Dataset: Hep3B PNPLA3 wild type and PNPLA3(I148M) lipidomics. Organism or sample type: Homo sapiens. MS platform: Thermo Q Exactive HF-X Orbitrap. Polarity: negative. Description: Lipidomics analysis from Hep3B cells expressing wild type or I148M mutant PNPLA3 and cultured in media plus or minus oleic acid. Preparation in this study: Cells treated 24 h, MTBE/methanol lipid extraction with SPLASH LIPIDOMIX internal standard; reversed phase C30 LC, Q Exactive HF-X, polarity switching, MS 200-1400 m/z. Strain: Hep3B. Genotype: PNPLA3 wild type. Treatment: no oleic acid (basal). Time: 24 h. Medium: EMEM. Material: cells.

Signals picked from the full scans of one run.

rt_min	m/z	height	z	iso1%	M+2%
12.60	1524.099	3.4e5	1	73	-
12.60	201.394	3.2e5	-	-	-
12.60	1594.181	3.0e5	-	-	-
12.60	201.400	2.9e5	-	-	-
12.61	1564.272	2.0e5	-	-	-
12.63	796.548	3.5e5	-	-	-
12.63	827.628	1.7e5	-	-	-
12.64	1582.085	2.9e5	-	-	-
12.67	649.514	2.7e5	-	-	-
12.67	823.660	2.6e5	-	-	-
12.67	837.611	2.6e5	-	-	-
12.67	831.017	2.2e5	-	-	-
12.68	830.165	2.4e5	3	197	-
12.70	1658.156	2.6e5	-	-	-
12.70	797.927	2.2e5	-	-	-
12.70	830.144	2.2e5	-	-	-
12.70	207.653	1.8e5	-	-	-
12.70	774.533	1.2e5	-	-	-
12.71	439.416	1.6e5	-	-	-
12.73	793.629	2.0e5	-	-	-
12.73	888.535	1.8e5	-	-	-
12.73	207.648	1.8e5	-	-	-
12.73	1450.083	1.6e5	-	-	-
12.73	803.619	1.6e5	-	-	-
12.74	816.574	2.8e5	-	-	-
12.74	772.578	2.4e5	-	-	-
12.74	827.564	1.4e5	-	-	-
12.74	207.899	1.0e5	-	-	-
12.76	722.148	1.6e5	-	-	-
12.76	242.943	1.5e5	-	-	-
12.79	960.551	2.5e5	-	-	-
12.79	805.997	1.6e5	-	-	-
12.80	716.872	2.7e5	-	-	-
12.80	797.967	2.0e5	-	-	-
12.80	710.968	2.0e5	-	-	-
12.80	803.565	1.7e5	-	-	-
12.80	1570.103	1.7e5	1	93	-
12.83	281.249	1.5e5	-	-	-
12.84	846.481	2.6e5	1	65	-
12.86	860.591	2.0e5	-	-	-
12.86	800.545	1.5e5	-	-	-
12.87	872.498	3.5e5	1	48	-
12.87	1614.166	3.3e5	1	83	-
12.87	748.470	2.7e5	-	-	-
12.87	736.680	2.7e5	-	-	-
12.87	1640.181	2.2e5	1	116	69
12.87	244.985	1.4e5	-	-	-
12.87	701.583	1.3e5	-	-	-
12.89	743.621	2.6e5	-	-	-
12.89	878.513	1.8e5	-	-	-
12.89	856.527	1.6e5	-	-	-
12.90	852.576	2.6e5	-	-	-
12.90	907.625	2.1e5	-	-	-
12.90	743.915	1.4e5	-	-	-
12.92	762.530	2.9e5	-	-	-
12.92	223.028	2.7e5	-	-	-
12.92	1395.834	2.0e5	-	-	-
12.92	1009.905	1.8e5	-	-	-
12.92	866.583	1.6e5	-	-	-
12.92	747.565	1.2e5	-	-	-
12.92	737.670	1.2e5	-	-	-
12.92	425.400	9.9e4	-	-	-
12.93	239.059	2.0e5	-	-	-
12.93	875.569	1.8e5	-	-	-
12.93	206.972	9.0e4	-	-	-
12.94	473.283	1.7e5	-	-	-
12.96	582.529	3.1e5	-	-	-
12.96	439.415	2.4e5	-	-	-
13.00	303.233	2.8e5	-	-	-
13.00	747.617	2.6e5	-	-	-
13.00	829.536	1.8e5	-	-	-
13.00	339.200	1.2e5	-	-	-
13.02	850.501	3.3e5	1	53	-
13.02	774.790	1.8e5	-	-	-
13.02	302.828	1.8e5	-	-	-
13.03	1603.152	1.6e5	-	-	-
13.04	214.395	3.7e5	-	-	-
13.04	902.515	3.7e5	1	70	-
13.04	701.584	1.8e5	-	-	-
13.06	473.282	2.2e5	-	-	-
13.06	664.515	1.7e5	-	-	-
13.07	907.626	1.5e5	-	-	-
13.09	1582.097	1.3e5	-	-	-
13.09	454.435	1.1e5	-	-	-
13.10	784.511	1.6e5	-	-	-
13.10	1602.150	1.3e5	-	-	-
13.12	827.565	3.2e5	-	-	-
13.12	813.549	1.6e5	-	-	-
13.12	879.595	1.6e5	-	-	-
13.12	652.512	1.6e5	-	-	-
13.12	808.587	9.3e4	-	-	-
13.12	236.105	8.8e4	-	-	-
13.12	778.620	8.8e4	-	-	-
13.12	827.628	7.1e4	-	-	-
13.13	649.514	2.0e5	-	-	-
13.13	856.528	1.9e5	-	-	-
13.13	481.332	1.6e5	1	44	-
13.13	1140.726	1.4e5	1	59	-
13.13	928.529	9.1e4	-	-	-
13.15	1327.809	2.3e5	1	62	29
13.15	1590.165	1.3e5	-	-	-
13.15	760.514	1.2e5	-	-	-
13.15	1574.133	9.6e4	-	-	-
13.15	1641.187	6.7e4	1	87	-
13.15	455.410	5.6e4	-	-	-
13.16	777.612	1.7e5	-	-	-
13.16	934.534	1.1e5	-	-	-
13.16	932.637	7.1e4	-	-	-
13.17	1565.152	8.6e4	-	-	-
13.17	838.597	7.8e4	-	-	-
13.19	940.550	1.2e5	-	-	-
13.19	1616.181	1.1e5	1	102	-
13.19	874.570	1.1e5	-	-	-
13.19	821.566	9.8e4	-	-	-
13.19	830.160	8.4e4	3	178	-
13.19	804.156	6.7e4	3	168	-
13.19	313.238	5.1e4	-	-	-
13.20	704.523	2.0e5	1	43	-
13.20	830.685	1.6e5	-	-	-
13.20	1591.169	1.3e5	1	69	-
13.20	1575.140	7.9e4	-	-	-
13.20	831.504	7.9e4	-	-	-
13.20	820.564	7.3e4	-	-	-
13.20	207.653	5.2e4	-	-	-
13.22	483.442	9.9e4	-	-	-
13.22	440.419	8.5e4	-	-	-
13.22	817.577	6.9e4	-	-	-
13.22	733.556	4.7e4	-	-	-
13.23	853.644	2.8e5	-	-	-
13.23	1502.116	1.9e5	1	85	52
13.23	834.602	1.3e5	-	-	-
13.23	826.501	9.6e4	1	59	-
13.23	837.611	9.3e4	-	-	-
13.23	823.659	8.6e4	-	-	-
13.23	1596.116	7.6e4	1	100	-
13.23	207.648	6.0e4	-	-	-
13.25	830.663	1.1e5	-	-	-
13.25	736.681	1.0e5	-	-	-
13.25	748.469	1.0e5	-	-	-
13.25	843.542	1.0e5	-	-	-
13.25	822.565	5.7e4	-	-	-
13.25	839.604	5.0e4	-	-	-
13.25	221.878	3.9e4	-	-	-
13.26	1379.840	3.5e5	1	74	33
13.26	872.497	3.1e5	1	55	-
13.26	1529.134	2.9e5	1	46	22
13.26	1486.082	1.9e5	1	96	54
13.26	772.576	8.8e4	-	-	-
13.26	1618.191	8.5e4	-	-	-
13.26	941.487	7.6e4	-	-	-
13.26	853.579	7.3e4	-	-	-
13.26	743.908	6.6e4	-	-	-
13.26	1512.093	6.0e4	-	-	-
13.26	1030.876	5.7e4	-	-	-
13.26	1532.082	5.7e4	-	-	-
13.26	1604.174	5.3e4	-	-	-
13.26	216.879	4.8e4	-	-	-
13.28	878.514	3.5e5	1	53	-
13.28	960.550	1.3e5	1	69	-
13.28	742.156	1.2e5	1	49	-
13.28	830.141	7.1e4	1	59	-
13.28	945.575	6.9e4	-	-	-
13.28	869.563	4.2e4	-	-	-
13.28	267.010	3.9e4	-	-	-
13.29	801.573	3.6e5	-	-	-
13.29	900.585	1.8e5	-	-	-
13.29	854.643	1.6e5	-	-	-
13.29	946.502	1.1e5	1	59	-
13.29	847.584	7.4e4	1	44	-
13.29	219.878	5.9e4	-	-	-
13.29	1508.069	5.2e4	-	-	-
13.29	220.877	4.3e4	-	-	-
13.30	803.564	2.5e5	-	-	-
13.30	966.565	2.1e5	1	60	-
13.30	940.485	1.2e5	-	-	-
13.30	831.020	7.9e4	-	-	-
13.30	914.553	7.7e4	-	-	-
13.30	239.128	3.9e4	-	-	-
13.32	239.092	6.0e4	-	-	-
13.32	271.228	5.2e4	-	-	-
13.33	915.598	3.4e5	1	55	-
13.33	777.636	1.8e5	-	-	-
13.33	800.560	1.1e5	-	-	-
13.33	901.586	9.7e4	-	-	-
13.33	736.585	8.3e4	-	-	-
13.33	903.598	5.2e4	-	-	-
13.33	329.233	4.6e4	-	-	-
13.33	1102.540	4.4e4	-	-	-
13.35	957.569	3.5e5	1	50	28
13.35	1025.556	9.1e4	1	63	-
13.35	1028.537	7.9e4	-	-	-
13.35	1675.171	4.9e4	-	-	-
13.35	761.516	4.8e4	-	-	-
13.35	319.115	3.8e4	-	-	-
13.35	1096.523	3.7e4	-	-	-
13.36	862.597	1.7e5	-	-	-
13.36	1034.553	8.1e4	1	55	-
13.38	842.592	2.7e5	1	57	-
13.38	622.541	6.8e4	-	-	-
13.38	690.531	4.6e4	-	-	-
13.38	551.541	4.0e4	-	-	-
13.39	815.605	1.7e5	-	-	-
13.39	799.610	1.5e5	-	-	-
13.39	811.579	8.8e4	1	60	-
13.39	825.635	5.7e4	-	-	-
13.39	1345.797	5.3e4	-	-	-
13.39	496.482	3.9e4	-	-	-
13.41	842.533	2.0e5	-	-	-
13.41	863.601	1.1e5	-	-	-
13.41	822.527	9.6e4	1	53	-
13.41	737.582	5.4e4	-	-	-
13.41	910.519	5.3e4	-	-	-
13.41	297.243	5.1e4	-	-	-
13.41	1017.837	4.7e4	-	-	-
13.42	849.547	5.1e4	-	-	-
13.42	888.539	4.3e4	-	-	-
13.44	790.616	2.0e5	-	-	-
13.44	877.582	1.2e5	-	-	-
13.44	873.670	1.0e5	-	-	-
13.44	1383.833	7.8e4	1	54	-
13.44	697.469	5.7e4	-	-	-
13.44	816.635	3.9e4	-	-	-
13.45	1150.747	2.7e5	1	68	33
13.47	1353.825	3.7e5	1	91	36
13.47	848.543	9.2e4	-	-	-
13.47	629.481	5.6e4	1	52	-
13.47	870.612	4.0e4	-	-	-
13.48	1421.813	4.8e4	1	103	-
13.49	1030.704	3.2e5	1	67	26
13.49	868.608	1.6e5	-	-	-
13.49	1166.742	7.5e4	1	79	-
13.49	791.618	7.3e4	1	30	-
13.49	861.565	4.9e4	-	-	-
13.49	228.905	4.6e4	-	-	-
13.49	893.610	4.5e4	-	-	-
13.51	984.699	3.9e4	-	-	-
13.52	904.620	3.3e5	1	65	79
13.54	704.524	2.1e5	1	41	-
13.54	954.568	1.1e5	-	-	-
13.54	1078.727	3.8e4	-	-	-
13.55	860.561	9.7e4	-	-	-
13.57	674.514	4.8e4	-	-	-
13.58	1251.794	1.6e5	1	85	35
13.58	840.613	5.4e4	-	-	-
13.58	655.497	5.3e4	-	-	-
13.58	723.491	4.4e4	-	-	-
13.58	1022.552	4.4e4	1	78	-
13.58	1016.535	4.0e4	-	-	-
13.60	1066.672	3.6e5	1	55	30
13.60	892.532	5.0e4	1	73	-
13.60	983.587	4.1e4	-	-	-
13.60	294.982	3.7e4	-	-	-
13.61	841.646	3.2e5	1	60	-
13.61	824.542	1.9e5	1	54	-
13.61	1604.177	5.4e4	-	-	-
13.61	835.579	4.1e4	-	-	-
13.63	762.566	3.8e5	1	47	-
13.63	860.540	3.1e5	1	55	-
13.63	912.596	1.9e5	-	-	-
13.63	610.542	8.1e4	-	-	-
13.63	636.518	7.2e4	-	-	-
13.63	948.595	4.0e4	-	-	-
13.63	678.530	3.7e4	-	-	-
13.64	568.531	2.7e5	1	42	-
13.64	874.608	1.4e5	1	43	-
13.64	862.558	1.1e5	-	-	-
13.64	1542.146	7.9e4	1	95	-
13.64	928.531	7.9e4	-	-	-
13.64	1580.164	6.7e4	-	-	-
13.64	1034.489	4.6e4	-	-	-
13.64	212.999	4.1e4	-	-	-
13.64	727.600	4.0e4	-	-	-
13.64	949.554	3.9e4	-	-	-
13.66	904.530	2.8e5	1	50	20
13.66	884.630	2.3e5	-	-	-
13.66	941.612	1.0e5	1	65	-
13.66	1538.117	7.3e4	1	88	-
13.66	768.960	7.1e4	-	-	-
13.66	922.513	6.0e4	-	-	-
13.66	774.802	5.9e4	-	-	-
13.66	1562.115	5.5e4	1	119	-
13.66	762.384	5.3e4	-	-	-
13.66	845.658	4.4e4	-	-	-
13.66	1605.182	4.1e4	1	70	-
13.66	333.096	3.9e4	-	-	-
13.66	1555.146	3.9e4	-	-	-
13.67	898.515	1.8e5	1	43	-
13.67	882.545	1.1e5	1	53	-
13.67	966.501	8.2e4	1	69	-
13.67	769.477	8.2e4	-	-	-
13.67	852.515	7.4e4	1	81	-
13.67	980.583	4.8e4	-	-	-
13.67	1529.132	4.6e4	1	79	-
13.67	1500.102	4.4e4	1	114	-
13.67	311.223	3.7e4	-	-	-
13.69	798.527	3.2e5	1	51	17
13.69	972.519	9.5e4	1	55	-
13.69	784.586	6.9e4	-	-	-
13.69	843.647	6.8e4	-	-	-
13.69	768.171	6.7e4	-	-	-
13.69	860.498	5.0e4	-	-	-
13.69	1581.166	4.3e4	-	-	-
13.69	215.092	4.2e4	-	-	-
13.70	212.979	2.9e5	-	-	-
13.70	847.617	1.1e5	-	-	-
13.70	866.516	8.7e4	1	53	-
13.70	948.549	6.7e4	-	-	-
13.70	1040.505	5.5e4	-	-	-
13.70	760.575	3.7e4	-	-	-
13.72	789.584	1.8e5	-	-	-
13.72	808.576	1.1e5	-	-	-
13.72	992.583	8.7e4	1	54	-
13.72	885.633	5.9e4	-	-	-
13.72	1004.690	5.3e4	-	-	-
13.72	645.150	4.8e4	-	-	-
13.72	871.657	4.4e4	-	-	-
13.72	581.138	4.2e4	-	-	-
13.73	924.595	3.2e5	1	52	20
13.73	894.623	1.1e5	1	74	-
13.73	913.599	1.0e5	-	-	-
13.73	955.569	7.6e4	-	-	-
13.73	1022.553	5.4e4	-	-	-
13.73	1060.570	4.2e4	-	-	-
13.76	821.600	3.0e5	1	27	-
13.76	986.564	4.6e4	1	84	-
13.76	1252.797	3.9e4	-	-	-
13.76	269.212	3.9e4	-	-	-
13.78	903.598	2.8e5	1	59	17
13.78	950.610	9.5e4	-	-	-
13.78	888.582	7.6e4	-	-	-
13.79	1367.841	2.0e5	1	74	36
13.79	1261.815	1.6e5	1	75	37
13.79	1040.656	7.7e4	1	58	-
13.79	1133.703	6.5e4	-	-	-
13.79	831.643	4.5e4	-	-	-
13.79	876.577	3.8e4	-	-	-
13.81	1180.758	1.7e5	1	77	36
13.81	232.931	4.6e4	-	-	-
13.81	474.286	4.2e4	-	-	-
13.82	793.580	3.0e5	-	-	-
13.82	818.524	1.2e5	-	-	-
13.82	818.536	1.2e5	1	61	-
13.82	666.510	7.5e4	-	-	-
13.82	892.684	6.4e4	-	-	-
13.82	886.521	5.8e4	1	48	-
13.84	202.928	4.2e4	-	-	-
13.85	594.547	1.2e5	1	46	-
13.85	239.059	8.1e4	-	-	-
13.85	1399.869	6.4e4	1	87	-
13.85	662.534	6.1e4	-	-	-
13.85	242.176	4.5e4	-	-	-
13.85	703.547	4.3e4	-	-	-
13.87	848.543	2.0e5	1	43	-
13.87	838.597	1.9e5	1	51	-
13.87	1014.710	1.4e5	1	79	25
13.87	1315.296	1.4e5	1	122	-
13.87	223.028	1.2e5	-	-	-
13.87	891.680	1.1e5	-	-	-
13.87	511.473	7.3e4	-	-	-
13.87	962.679	5.2e4	1	72	-
13.87	894.543	4.1e4	-	-	-
13.87	1134.705	3.7e4	-	-	-
13.88	868.607	2.7e5	1	48	-
13.88	1247.308	2.7e5	1	117	-
13.88	865.618	1.0e5	-	-	-
13.88	1218.733	7.8e4	1	58	-
13.88	313.078	7.4e4	-	-	-
13.88	916.530	5.4e4	1	65	-
13.88	1178.769	3.8e4	-	-	-
13.90	866.589	2.5e5	1	51	-
13.90	888.678	6.2e4	1	65	-
13.90	724.520	6.1e4	1	54	-
13.91	600.513	3.0e5	1	34	32
13.91	564.536	2.8e5	1	36	-
13.91	783.573	2.0e5	-	-	-
13.91	627.532	1.9e5	1	42	-
13.91	702.544	1.0e5	-	-	-
13.91	636.558	6.5e4	1	53	-
13.91	817.623	5.5e4	-	-	-
13.91	452.923	4.2e4	-	-	-
13.93	704.546	5.4e4	1	46	-
13.94	864.613	1.7e5	-	-	-
13.96	1277.809	1.5e5	1	85	30
13.98	1212.784	5.8e4	1	67	-
13.98	719.586	5.4e4	-	-	-
13.98	851.563	5.0e4	-	-	-
13.99	1050.676	1.7e5	1	60	34
13.99	294.952	4.4e4	-	-	-
14.01	271.016	1.5e5	-	-	-
14.01	220.877	5.8e4	-	-	-
14.02	1235.799	3.6e5	1	67	27
14.02	870.622	2.1e5	-	-	-
14.02	384.935	1.4e5	-	-	-
14.02	228.905	1.1e5	-	-	-
14.02	300.096	1.1e5	-	-	-
14.02	232.986	9.2e4	-	-	-
14.02	216.879	4.6e4	-	-	-
14.02	430.069	4.2e4	-	-	-
14.02	401.082	3.7e4	-	-	-
14.04	764.581	3.6e5	1	48	15
